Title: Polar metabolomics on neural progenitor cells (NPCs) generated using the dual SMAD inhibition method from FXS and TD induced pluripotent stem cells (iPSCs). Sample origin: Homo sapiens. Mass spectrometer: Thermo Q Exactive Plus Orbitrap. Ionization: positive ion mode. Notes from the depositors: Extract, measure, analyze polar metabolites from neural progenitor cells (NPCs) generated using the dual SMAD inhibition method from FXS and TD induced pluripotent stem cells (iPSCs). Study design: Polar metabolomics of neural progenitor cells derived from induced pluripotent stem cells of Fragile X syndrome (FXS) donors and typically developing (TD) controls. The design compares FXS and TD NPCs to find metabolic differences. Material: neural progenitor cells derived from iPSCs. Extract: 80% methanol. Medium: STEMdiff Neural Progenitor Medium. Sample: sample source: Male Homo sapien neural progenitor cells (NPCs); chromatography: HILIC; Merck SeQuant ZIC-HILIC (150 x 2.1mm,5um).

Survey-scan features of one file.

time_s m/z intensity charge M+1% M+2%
6 206.117 5.4e4 - - -
9 236.059 3.4e4 - - -
10 213.138 1.0e5 - - -
10 84.064 3.8e4 - - -
10 105.074 3.5e4 - - -
12 272.270 6.3e4 - - -
12 162.091 4.4e4 - - -
16 214.216 3.8e4 - - -
19 277.179 4.9e4 - - -
19 208.100 4.3e4 - - -
19 175.131 3.8e4 - - -
19 244.098 3.8e4 - - -
19 425.214 3.7e4 - - -
19 81.070 3.0e4 - - -
22 96.081 4.1e4 - - -
22 400.887 3.3e4 - - -
23 94.046 4.0e4 - - -
23 468.389 3.5e4 - - -
25 204.087 5.6e4 - - -
25 244.933 4.6e4 - - -
25 188.129 4.6e4 - - -
25 212.106 4.2e4 - - -
25 404.236 4.0e4 - - -
25 228.123 3.9e4 - - -
25 286.958 3.8e4 - - -
26 119.061 4.4e4 - - -
26 185.154 3.8e4 - - -
27 87.100 6.8e4 - - -
27 162.066 6.4e4 - - -
27 243.120 6.3e4 - - -
27 120.102 5.3e4 - - -
27 130.164 4.7e4 - - -
27 208.170 4.7e4 - - -
27 393.297 4.7e4 - - -
27 195.138 4.5e4 - - -
27 200.093 4.4e4 - - -
27 176.020 4.4e4 - - -
27 153.091 4.4e4 - - -
27 124.112 4.0e4 - - -
27 490.425 3.7e4 - - -
